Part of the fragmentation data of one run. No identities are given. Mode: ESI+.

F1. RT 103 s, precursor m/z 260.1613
peak_mz,norm. int.
84.0803,24
86.0969,100
120.0813,66
129.0654,41
129.1030,23
132.1026,52
143.1185,44
147.1160,21
171.1171,23
175.1199,30
197.1289,25
215.1428,21
243.1359,24
251.1517,26

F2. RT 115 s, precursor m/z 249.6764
peak_mz,norm. int.
86.0964,100
87.1003,15
115.0852,7
129.1043,6
140.0858,5
158.0983,5
159.0943,5
175.1207,49
185.1068,5
199.1827,74
200.1825,14
227.1771,32
228.1852,7
248.1122,7

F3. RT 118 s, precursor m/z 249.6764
peak_mz,norm. int.
86.0960,100
110.0719,12
120.0811,18
129.1059,8
130.0856,12
136.0831,8
147.1144,17
156.0766,14
158.0963,12
175.1171,30
199.1828,33
200.1852,11
227.1782,16
240.1380,11

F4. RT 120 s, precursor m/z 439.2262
peak_mz,norm. int.
86.0963,9
110.0720,15
136.0775,9
143.1181,21
171.1150,27
213.1253,10
215.1405,20
227.1060,10
354.1738,100
354.6768,28
355.1780,7
437.1855,8
437.2149,11
439.2279,23

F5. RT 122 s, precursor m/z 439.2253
peak_mz,norm. int.
110.0728,24
120.0813,20
136.0777,22
143.1214,31
171.1160,23
199.1120,17
212.1050,17
213.1249,17
215.1412,44
354.1758,100
354.6761,24
437.1895,26
437.2368,23
439.2237,65

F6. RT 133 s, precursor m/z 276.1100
peak_mz,norm. int.
86.0963,25
101.0244,19
120.0804,34
129.1013,20
136.0784,21
138.0566,14
156.0669,16
157.1004,22
184.0666,16
202.0584,25
212.0938,17
246.1808,15
251.1626,13
276.1108,100

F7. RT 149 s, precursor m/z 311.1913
peak_mz,norm. int.
86.0966,73
87.1007,14
110.0731,22
120.0801,22
129.1022,21
149.1353,14
157.1335,100
162.1037,19
166.0619,18
185.1286,23
207.1268,14
209.1041,19
235.1200,42
265.2525,30

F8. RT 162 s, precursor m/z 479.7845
peak_mz,norm. int.
86.0956,30
120.0812,20
129.1040,12
147.1139,9
183.1148,9
185.1665,51
187.0745,11
213.1628,43
215.1426,9
229.1206,10
417.2014,17
477.2478,11
478.2717,12
479.7861,100

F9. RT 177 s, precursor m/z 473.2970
peak_mz,norm. int.
86.0967,100
110.0723,19
120.0815,23
136.0788,18
169.1359,20
175.1194,18
187.1111,20
229.1267,21
229.1572,38
242.1506,61
245.1882,24
342.2061,20
428.2643,59
473.2907,81

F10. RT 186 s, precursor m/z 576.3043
peak_mz,norm. int.
86.0965,51
120.0814,52
201.1230,46
215.1391,35
217.1230,24
229.1556,35
243.1385,25
296.1982,36
573.2653,29
573.3580,82
573.7999,26
574.2938,58
574.3577,68
576.2996,100

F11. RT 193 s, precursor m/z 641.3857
peak_mz,norm. int.
120.0805,25
127.0870,17
129.1030,23
136.0751,16
199.1829,24
213.0909,17
215.1418,21
243.1349,26
284.1281,29
415.2209,98
416.2205,34
638.3334,24
639.3289,22
641.3865,100

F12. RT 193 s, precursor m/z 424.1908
peak_mz,norm. int.
86.0973,5
120.0814,4
124.0774,7
162.0914,3
180.1048,80
181.1064,9
201.1218,2
301.1596,5
303.1727,100
304.1754,17
422.2971,4

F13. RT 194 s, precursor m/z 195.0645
peak_mz,norm. int.
109.0252,6
134.0951,8
135.0438,8
149.1367,9
150.0886,33
152.1087,7
177.1339,11
193.1369,9
195.0648,100

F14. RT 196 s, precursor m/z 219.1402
peak_mz,norm. int.
86.0958,6
120.0879,7
139.0250,9
149.0100,7
163.0750,9
167.1449,6
173.0627,6
173.0968,7
178.0473,7
198.0629,7
198.1291,6
201.1342,6
206.1293,6
219.1405,100

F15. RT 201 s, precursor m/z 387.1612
peak_mz,norm. int.
86.0962,7
120.0818,7
126.0935,8
129.0666,8
132.1015,5
134.0988,10
159.0966,5
180.1038,100
181.1076,14
229.1241,5
273.1246,6
303.1726,20
305.1892,22
306.1933,6

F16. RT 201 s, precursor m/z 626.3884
peak_mz,norm. int.
120.0819,50
136.0770,28
155.0850,22
212.1053,61
219.1517,23
229.1563,31
262.1209,35
297.1930,33
325.1888,40
341.2274,24
438.2754,32
623.3317,59
624.3080,30
626.3837,100

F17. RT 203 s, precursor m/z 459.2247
peak_mz,norm. int.
86.0967,9
120.0802,8
124.0770,5
132.1029,5
157.0622,6
180.1047,64
181.1028,7
197.1292,5
290.1039,10
301.1538,5
303.1720,100
304.1775,17
457.2182,6
459.2247,14

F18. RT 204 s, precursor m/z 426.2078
peak_mz,norm. int.
86.0955,5
120.0825,3
180.1034,100
181.1081,15
229.1556,3
245.1868,3
298.2154,2
303.1703,8
305.1881,52
306.1919,8
307.1894,2
327.1328,2
424.1884,16
424.2570,3

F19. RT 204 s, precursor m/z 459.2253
peak_mz,norm. int.
86.0954,21
120.0806,17
136.1159,7
157.0620,20
180.1041,97
181.1075,27
187.1458,7
215.1415,6
244.1004,13
290.1012,10
303.1715,100
304.1742,15
334.1425,10
459.2249,21

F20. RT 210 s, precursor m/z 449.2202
peak_mz,norm. int.
86.0945,28
120.0816,18
125.0715,19
126.0555,22
136.0762,18
159.0926,28
173.0918,13
173.1312,20
245.1885,34
256.1443,19
284.1406,44
335.1364,13
447.2413,12
449.2221,100

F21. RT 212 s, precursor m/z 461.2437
peak_mz,norm. int.
86.0981,12
120.0811,12
126.0919,6
157.0638,11
180.1040,100
181.1089,10
303.1720,11
304.1750,7
305.1890,52
306.1929,14
336.1591,6
459.2237,11
459.2702,11
461.2440,31

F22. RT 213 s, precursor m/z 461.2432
peak_mz,norm. int.
86.0958,14
120.0813,7
136.0759,8
157.0598,10
159.0923,5
180.1035,100
181.1087,6
215.1413,9
303.1765,6
305.1888,39
360.2068,5
459.2232,6
459.2702,8
461.2403,12

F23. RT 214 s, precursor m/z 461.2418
peak_mz,norm. int.
86.0971,9
120.0830,12
130.0651,4
136.0763,4
157.0630,10
180.1049,100
181.1078,9
215.1422,8
230.1332,4
303.1712,8
305.1874,42
306.1940,7
459.2615,8
461.2420,20

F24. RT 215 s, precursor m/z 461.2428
peak_mz,norm. int.
86.0966,12
102.0520,5
120.0813,9
157.0623,18
180.1042,100
181.1071,9
182.1174,6
183.1128,5
263.1494,5
305.1886,38
306.1910,11
459.2221,7
459.2613,10
461.2444,14

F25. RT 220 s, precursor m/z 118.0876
peak_mz,norm. int.
116.9839,6
118.0576,13
118.0888,100
118.1231,18

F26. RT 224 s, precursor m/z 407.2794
peak_mz,norm. int.
86.0946,35
131.0850,27
159.1045,26
211.1486,23
231.1112,32
253.1949,31
297.2231,25
339.2284,39
353.2476,91
371.2630,88
372.2560,28
389.2629,34
405.2309,100
407.2781,26

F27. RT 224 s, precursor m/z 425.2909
peak_mz,norm. int.
86.0947,49
120.0820,43
211.1535,44
213.1605,30
255.1799,31
259.1711,28
271.2070,40
335.2426,44
353.2484,100
369.2463,33
371.2589,85
389.2785,33
405.2651,35
423.2001,31

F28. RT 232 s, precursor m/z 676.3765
peak_mz,norm. int.
86.0959,30
116.0715,15
159.0912,20
169.1355,21
175.1194,15
180.0996,19
197.1295,19
200.1426,17
229.1551,19
360.2060,18
673.3409,16
674.3445,39
674.8578,16
676.3752,100

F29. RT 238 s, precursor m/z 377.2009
peak_mz,norm. int.
146.0992,21
151.1155,27
155.0774,25
161.0978,21
163.1172,40
172.1039,24
179.1090,22
179.1517,21
275.2048,24
277.2151,100
285.1523,21
295.2281,52
323.0930,28
370.7174,24

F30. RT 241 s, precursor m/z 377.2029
peak_mz,norm. int.
99.0821,44
125.0619,24
189.1117,35
245.1379,66
246.1408,24
277.2213,100
295.2292,56
307.1141,25
318.2173,24
339.2336,68
359.2189,31
375.2105,35
375.2506,33
377.1981,23

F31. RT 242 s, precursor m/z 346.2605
peak_mz,norm. int.
105.0730,8
116.0699,7
117.0355,8
129.0675,8
143.0820,10
186.1030,15
214.0870,9
224.1344,9
254.2114,7
266.2075,8
291.1927,7
311.2169,11
329.1670,7
346.2606,100

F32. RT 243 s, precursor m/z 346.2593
peak_mz,norm. int.
106.0499,12
116.0768,12
117.0365,26
141.1246,13
173.1127,12
187.1449,14
203.1087,12
204.1080,12
214.0912,12
258.0618,12
295.1721,12
329.2191,17
344.1995,12
346.2637,100

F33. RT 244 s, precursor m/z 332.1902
peak_mz,norm. int.
131.0861,32
173.1314,29
201.1282,34
211.1140,26
220.1436,23
237.1506,42
254.1701,23
255.1588,20
267.1758,32
285.1794,26
285.2090,23
287.1973,21
315.1679,61
332.1920,100

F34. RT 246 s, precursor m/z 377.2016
peak_mz,norm. int.
99.0813,86
123.1199,22
151.1163,26
152.9918,17
179.1460,35
189.1134,21
227.1287,17
245.1472,20
277.2170,100
278.2225,26
286.2411,22
295.2304,91
296.2322,20
375.2136,23

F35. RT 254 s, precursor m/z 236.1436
peak_mz,norm. int.
123.0436,7
123.1183,7
136.0533,23
142.1256,52
143.0368,7
153.0604,9
160.0440,9
162.0643,7
163.0759,7
165.0725,8
169.0994,7
190.8757,7
205.0993,8
236.1427,100

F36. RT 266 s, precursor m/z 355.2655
peak_mz,norm. int.
109.0994,11
129.0698,10
134.1097,10
145.1031,14
213.1642,12
221.1545,10
307.1649,11
317.1784,10
317.2131,10
335.2258,11
338.2778,10
353.1933,10
353.2309,26
355.2607,100

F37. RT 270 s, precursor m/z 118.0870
peak_mz,norm. int.
116.9818,6
118.0874,100

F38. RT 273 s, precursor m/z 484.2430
peak_mz,norm. int.
161.1307,17
235.1516,19
271.1441,17
331.1628,29
353.2513,20
359.1618,100
360.1632,36
369.2469,31
430.2979,17
464.2829,20
481.3319,22
482.2318,26
482.3230,28
484.2481,29

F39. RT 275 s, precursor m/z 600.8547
peak_mz,norm. int.
87.1031,14
143.1194,23
183.1501,17
187.0730,18
258.1459,14
263.1786,17
278.1611,21
284.1998,18
428.2192,20
547.3281,16
597.3300,20
598.3169,17
599.3450,18
600.8562,100

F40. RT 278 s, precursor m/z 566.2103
peak_mz,norm. int.
303.1725,8
355.2669,15
373.2766,9
409.2044,29
427.2186,49
428.2220,17
445.2269,80
446.2293,18
463.2347,22
525.1810,36
543.1942,100
544.1956,19
545.1932,13
563.3558,15

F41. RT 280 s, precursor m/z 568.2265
peak_mz,norm. int.
355.2605,9
393.2098,14
411.2210,34
412.2238,7
429.2332,20
445.2256,7
447.2428,22
509.1862,10
525.1855,7
527.1976,59
528.2012,16
543.1932,10
545.2078,100
546.2114,17

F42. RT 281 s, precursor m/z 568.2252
peak_mz,norm. int.
373.2739,6
393.2095,13
411.2234,29
412.2273,11
429.2333,25
430.2400,7
447.2455,18
448.2481,7
465.2484,7
527.2015,55
528.2066,14
545.2098,100
546.2147,20
547.2151,7

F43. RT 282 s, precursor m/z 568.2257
peak_mz,norm. int.
393.2113,18
411.2225,63
412.2216,9
429.2312,34
430.2381,11
447.2434,31
465.2588,6
491.1797,5
509.1900,15
527.1990,54
528.2048,23
545.2092,100
546.2155,27
547.2130,8

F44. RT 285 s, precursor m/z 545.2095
peak_mz,norm. int.
355.2699,54
373.2786,17
393.2149,21
409.1930,28
411.2231,37
429.2313,26
430.2383,18
447.2421,18
491.1732,29
525.1506,14
527.1994,82
543.1699,23
543.2751,16
545.2086,100

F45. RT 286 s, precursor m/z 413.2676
peak_mz,norm. int.
111.1226,8
119.0861,6
131.0856,7
141.0723,5
166.0925,5
177.1344,5
183.1473,5
245.1559,5
246.1497,5
292.1142,5
295.2358,7
370.6942,5
396.2572,10
413.2661,100

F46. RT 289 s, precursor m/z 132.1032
peak_mz,norm. int.
86.0961,81
87.1015,6
90.0549,4
132.1044,100

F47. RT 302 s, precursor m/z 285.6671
peak_mz,norm. int.
81.0716,13
159.1187,25
183.1158,13
197.0936,11
206.1169,42
215.1219,50
224.1274,89
231.0984,11
233.1308,59
242.1383,51
251.1462,79
260.1473,42
272.1587,100
274.1531,16

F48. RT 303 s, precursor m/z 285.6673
peak_mz,norm. int.
159.1171,12
179.1047,11
183.0840,13
206.1156,19
215.1206,42
224.1275,100
233.1329,45
242.1376,40
251.1438,56
260.1489,37
263.1514,13
269.1107,18
272.1570,47
274.1648,19

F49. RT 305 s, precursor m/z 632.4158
peak_mz,norm. int.
159.1179,19
222.1117,22
285.1302,14
345.1818,14
355.2655,100
357.2715,14
373.2748,54
374.2792,16
419.2724,17
447.2402,54
465.2524,24
605.9103,14
614.9045,19
632.4098,98

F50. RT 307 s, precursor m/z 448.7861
peak_mz,norm. int.
81.0708,20
159.1201,28
161.1310,22
228.1903,20
355.2610,93
356.2769,22
373.2759,85
391.2830,29
401.2501,28
410.2607,30
419.7633,20
429.2359,75
437.2692,29
447.2429,100

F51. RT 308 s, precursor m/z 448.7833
peak_mz,norm. int.
179.1084,27
193.1222,27
355.2642,78
373.2778,39
410.2610,35
411.2257,36
413.2991,28
419.2655,54
428.2671,27
429.2324,59
431.3053,40
437.2871,43
437.7843,34
447.2442,100

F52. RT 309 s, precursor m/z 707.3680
peak_mz,norm. int.
290.1065,22
291.1063,11
292.1208,16
303.1716,21
343.1666,52
344.1773,65
345.1767,9
468.2542,13
469.2589,24
591.3312,18
593.3337,100
594.3401,34
595.3314,8
705.3525,11

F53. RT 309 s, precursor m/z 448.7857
peak_mz,norm. int.
145.1067,29
355.2662,88
356.2687,41
373.2777,57
389.2719,25
409.2536,55
410.2620,31
411.2271,29
418.2563,29
429.2326,67
437.2787,38
445.2318,39
446.2417,24
447.2424,100

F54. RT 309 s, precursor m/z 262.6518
peak_mz,norm. int.
139.9234,17
168.0702,13
173.0748,13
189.0487,14
191.1174,16
205.0991,14
223.1159,19
224.1232,22
232.1259,19
233.1306,24
241.1296,100
242.1380,26
250.1323,36
261.1368,16

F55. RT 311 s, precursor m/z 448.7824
peak_mz,norm. int.
147.1151,30
353.2479,31
355.2645,69
373.2766,79
410.2605,67
418.2618,78
418.7586,30
419.2610,35
427.2265,30
427.2606,42
431.3228,38
437.2755,30
445.2381,31
447.2451,100

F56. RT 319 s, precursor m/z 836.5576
peak_mz,norm. int.
355.2660,32
356.2683,7
373.2761,18
389.2704,11
390.2719,7
426.3216,25
427.3257,8
429.2650,10
431.2776,100
432.2811,23
447.2457,8
632.4120,30
632.9136,26
633.4178,8

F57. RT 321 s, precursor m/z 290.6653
peak_mz,norm. int.
137.0634,24
220.1810,20
227.2120,15
233.1366,18
242.1226,14
243.0206,15
251.1416,20
263.1655,15
270.1553,25
273.1366,20
278.1501,16
279.1590,100
280.1538,19
287.1532,21

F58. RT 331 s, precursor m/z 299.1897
peak_mz,norm. int.
97.0996,10
110.0721,12
122.0750,12
145.1004,11
146.0094,12
156.0797,22
157.1034,10
163.1390,11
250.1348,14
271.1497,12
279.2299,10
283.1763,24
284.1731,12
299.1918,100

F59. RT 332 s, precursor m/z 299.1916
peak_mz,norm. int.
81.0700,8
121.1029,9
145.1131,7
147.0738,8
156.0756,11
156.1858,9
202.1149,8
211.0847,9
214.0895,10
264.8236,10
280.2437,11
283.1705,18
297.1853,8
299.1916,100

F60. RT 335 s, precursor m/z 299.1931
peak_mz,norm. int.
81.0691,11
110.0721,40
124.0703,26
147.0737,20
156.0764,28
163.1519,13
165.0998,13
167.1418,13
189.1105,12
257.2380,14
281.2283,12
281.2600,14
283.1726,28
299.1916,100

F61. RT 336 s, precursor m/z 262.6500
peak_mz,norm. int.
170.0801,53
191.0989,14
212.1064,15
214.8950,15
215.1206,34
224.1265,100
233.1323,79
239.0764,19
241.1220,28
242.1392,92
251.1421,14
254.1462,45
261.1031,17
261.1461,35

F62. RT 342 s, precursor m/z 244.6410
peak_mz,norm. int.
121.1044,8
142.0755,7
143.0618,14
152.0673,7
157.1032,9
170.0772,6
183.0851,7
197.1016,7
206.1133,15
215.1221,32
224.1238,58
233.1320,67
242.1388,100
243.1342,14

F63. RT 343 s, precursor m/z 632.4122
peak_mz,norm. int.
143.0893,9
180.1003,9
355.2661,100
356.2684,17
373.2806,28
374.2768,11
411.2172,12
428.7657,11
429.2350,13
447.2445,21
465.2522,55
614.4114,9
623.4171,12
632.4070,73

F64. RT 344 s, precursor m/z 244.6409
peak_mz,norm. int.
109.1027,3
145.1019,4
157.1060,3
192.0987,4
197.1122,4
206.1110,6
215.1203,3
224.1245,41
224.9710,3
232.8004,4
233.1317,79
234.1369,5
242.1377,100
243.1406,10

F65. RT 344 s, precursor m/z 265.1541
peak_mz,norm. int.
169.0714,12
170.0760,11
178.0593,9
199.0679,11
206.1171,20
215.0617,8
215.1172,17
224.1274,56
225.1295,15
233.1318,100
242.1386,94
251.1433,16
253.0123,8
254.1486,24

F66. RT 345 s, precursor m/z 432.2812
peak_mz,norm. int.
86.0990,7
95.0912,7
137.0477,16
161.1389,9
197.0854,9
255.2181,8
277.2393,8
338.1277,8
355.2677,10
356.2680,11
373.2724,9
413.3080,66
416.3298,9
432.2821,100

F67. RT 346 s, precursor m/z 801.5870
peak_mz,norm. int.
159.1179,5
213.1656,7
227.1809,3
241.1956,3
355.2655,100
356.2678,25
373.2755,81
374.2802,23
389.2717,3
391.2111,4
391.2861,19
392.2851,4
393.2278,3
801.5754,4

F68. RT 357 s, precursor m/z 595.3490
peak_mz,norm. int.
124.0769,3
180.1039,100
181.1071,12
303.1725,52
304.1773,11
305.1877,20
306.1906,3
345.1836,4
468.2501,2
470.2662,4
593.3346,7
595.3513,29

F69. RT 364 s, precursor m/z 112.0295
peak_mz,norm. int.
75.0078,9
82.9780,6
88.9520,8
97.0097,4
99.0197,7
103.0241,6
106.0273,9
107.0128,9
112.0294,100

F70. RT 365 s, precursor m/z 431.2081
peak_mz,norm. int.
133.0654,100
134.0719,17
137.0471,33
201.1699,14
265.2015,17
297.1356,61
298.1450,30
308.0663,14
355.2663,28
413.3109,38
415.2694,16
415.3223,23
429.2603,57
429.3067,23

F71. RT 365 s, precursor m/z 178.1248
peak_mz,norm. int.
112.0256,5
119.0542,15
133.1012,8
149.0124,25
154.9380,9
167.0210,10
178.1261,100

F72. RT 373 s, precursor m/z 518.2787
peak_mz,norm. int.
395.2264,13
413.2362,30
414.2446,10
431.2477,49
432.2478,17
449.2600,64
450.2629,12
451.2651,8
467.2739,29
477.2516,12
490.2737,8
495.2639,100
496.2685,29
497.2610,12

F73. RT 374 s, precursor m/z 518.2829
peak_mz,norm. int.
395.2267,9
396.2279,10
413.2376,18
414.2379,13
431.2510,27
432.2557,9
449.2568,20
465.2540,13
467.2723,25
495.2616,100
496.2667,11
501.3613,10
515.3248,10
515.3699,13

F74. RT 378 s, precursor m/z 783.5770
peak_mz,norm. int.
309.2603,21
310.2619,4
337.2516,4
355.2646,29
356.2669,6
357.2798,12
358.2757,3
373.2757,52
374.2800,9
375.2912,7
391.2116,2
391.2861,100
392.2872,21
393.2913,4

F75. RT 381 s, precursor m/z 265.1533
peak_mz,norm. int.
139.0521,49
148.1266,41
159.1953,48
179.0064,42
184.1015,55
192.0278,42
224.1112,59
232.1167,52
241.1330,51
243.1583,49
245.1438,73
251.9898,56
254.1446,100
256.1549,65

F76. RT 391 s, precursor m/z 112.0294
peak_mz,norm. int.
93.0171,10
98.9882,12
106.0159,9
112.0300,100

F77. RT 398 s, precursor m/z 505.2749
peak_mz,norm. int.
95.0890,8
117.0696,14
133.1076,8
135.1189,10
162.0216,25
179.0513,57
186.0849,10
307.1696,8
382.2192,10
410.2106,11
457.2959,8
503.2671,14
503.3742,15
505.2731,100

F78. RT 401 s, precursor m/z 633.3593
peak_mz,norm. int.
85.0270,7
95.0886,13
130.0506,4
130.0867,18
131.0899,5
135.1188,6
140.0721,5
144.1055,7
145.0615,6
204.0901,5
318.3002,13
368.3101,4
411.2455,6
633.3604,100

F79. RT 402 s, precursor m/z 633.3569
peak_mz,norm. int.
85.0277,10
249.1751,7
251.1767,6
274.1079,6
318.3029,9
358.2745,7
389.7948,6
449.2617,6
456.3104,9
490.2973,8
505.2732,7
614.3414,6
630.2990,6
633.3580,100

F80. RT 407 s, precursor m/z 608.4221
peak_mz,norm. int.
261.1848,6
357.2805,89
358.2822,19
395.2314,8
413.2387,36
414.2409,9
431.2483,44
432.2546,9
447.2404,7
449.2571,49
450.2603,9
467.2697,22
468.2715,7
608.4221,100

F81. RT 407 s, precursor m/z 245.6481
peak_mz,norm. int.
95.0838,14
107.0873,25
120.0885,14
149.1317,18
184.0973,33
184.1258,33
185.1315,16
216.1301,33
225.1350,100
228.1118,14
233.1325,20
234.1379,89
237.1431,32
243.1435,51

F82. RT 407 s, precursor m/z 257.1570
peak_mz,norm. int.
95.0855,14
130.0461,17
147.1184,15
177.0888,11
178.0972,15
199.0661,13
217.0880,13
225.1351,86
233.1336,15
234.1380,100
236.1372,12
237.1514,16
243.1478,48
246.1493,31

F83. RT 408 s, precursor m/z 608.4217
peak_mz,norm. int.
275.2034,6
357.2808,81
358.2833,19
395.2272,9
413.2399,17
431.2494,32
432.2550,9
447.2465,6
449.2582,42
450.2619,11
467.2690,17
599.4180,11
599.9180,6
608.4214,100

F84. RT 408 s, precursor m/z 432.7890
peak_mz,norm. int.
201.1657,11
357.2819,100
358.2824,20
395.2295,22
403.2695,31
403.7761,15
412.2764,85
412.7798,51
413.2390,53
413.2774,12
421.2808,73
421.7819,24
422.2827,11
431.2495,75

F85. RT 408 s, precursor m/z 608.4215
peak_mz,norm. int.
247.1723,10
357.2814,86
358.2822,24
395.2304,11
413.2372,30
414.2426,11
431.2484,34
432.2567,13
449.2604,48
450.2644,11
467.2679,22
599.4153,9
599.9173,11
608.4224,100

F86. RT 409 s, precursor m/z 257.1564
peak_mz,norm. int.
170.0789,27
178.0951,16
191.1088,10
197.1020,9
215.0686,9
216.1300,20
221.0851,16
225.1359,71
234.1407,100
237.1454,11
243.1448,17
246.1543,47
252.1530,11
255.1597,20

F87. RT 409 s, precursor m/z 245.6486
peak_mz,norm. int.
81.0681,12
93.0703,12
114.0398,8
171.1130,9
174.1366,9
177.0905,13
190.0930,8
191.1018,10
211.1507,12
225.1344,38
233.1376,13
234.1382,100
237.1441,16
240.0639,9

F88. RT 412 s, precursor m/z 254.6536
peak_mz,norm. int.
121.1020,15
161.0739,7
170.0800,10
173.1325,6
178.0966,14
184.0983,11
203.0673,6
216.1283,12
225.1360,100
233.1347,17
234.1408,66
237.1468,14
243.1457,23
246.1497,27

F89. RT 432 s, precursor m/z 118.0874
peak_mz,norm. int.
116.9738,4
117.0633,5
118.0872,100
118.1229,11

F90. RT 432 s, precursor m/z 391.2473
peak_mz,norm. int.
81.0610,7
91.0620,10
123.1186,6
147.1280,8
171.0509,7
178.1147,9
223.1498,7
255.1783,6
293.2303,7
295.2457,7
354.2496,6
371.2584,6
389.3086,8
391.2469,100

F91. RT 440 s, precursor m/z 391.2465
peak_mz,norm. int.
107.0851,6
110.1064,6
111.0818,7
123.0438,6
131.0030,7
179.1775,6
186.1072,6
199.1674,6
245.1526,7
275.2097,7
291.1579,8
347.1809,8
371.2957,6
391.2442,100

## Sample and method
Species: Mus musculus
Instrument: maXis
Preparation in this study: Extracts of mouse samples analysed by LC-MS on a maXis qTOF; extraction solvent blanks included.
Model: MUP-uPA
Genotype: Cd8a knockout
Title: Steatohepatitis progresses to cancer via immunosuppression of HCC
